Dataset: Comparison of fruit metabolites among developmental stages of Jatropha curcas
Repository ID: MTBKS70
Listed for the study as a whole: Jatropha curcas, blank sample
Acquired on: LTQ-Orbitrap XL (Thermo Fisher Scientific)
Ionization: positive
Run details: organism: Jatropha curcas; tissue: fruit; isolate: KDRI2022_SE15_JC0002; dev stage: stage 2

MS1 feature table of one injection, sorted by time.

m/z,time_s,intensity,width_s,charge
195.138,1786,1.9e5,15,-
657.457,1788,4.5e5,9,1
173.117,1788,3.6e5,9,1
679.439,1788,2.8e5,9,1
155.107,1788,2.6e5,11,1
490.256,1788,2.0e5,9,1
360.274,1788,1.2e5,11,-
639.446,1788,6.9e4,8,-
235.185,1797,9.7e4,34,1
341.138,1797,8.0e4,11,-
235.174,1797,7.5e4,35,-
271.190,1799,1.0e5,11,1
352.248,1801,4.9e5,12,1
204.606,1801,3.7e5,15,2
348.206,1801,3.3e5,11,2
383.151,1801,2.1e5,15,1
974.528,1801,1.7e5,15,2
329.232,1801,1.5e5,11,1
585.415,1801,1.4e5,9,1
1009.640,1801,1.3e5,9,1
602.310,1801,1.2e5,9,1
184.093,1801,1.2e5,26,2
193.098,1801,1.1e5,15,-
695.404,1801,1.0e5,12,1
196.618,1801,9.0e4,16,2
487.342,1801,8.9e4,9,1
701.422,1801,8.2e4,9,1
937.506,1801,7.2e4,11,1
255.195,1801,7.0e4,12,-
674.484,1803,6.9e5,9,1
505.352,1803,6.7e5,9,1
681.415,1803,5.9e5,11,1
621.436,1803,5.2e5,9,1
367.188,1803,4.9e5,12,1
639.447,1803,4.8e5,9,1
603.425,1803,4.1e5,9,1
399.196,1803,4.0e5,15,1
235.170,1803,2.8e5,11,1
155.107,1803,2.3e5,13,-
711.376,1803,2.1e5,11,1
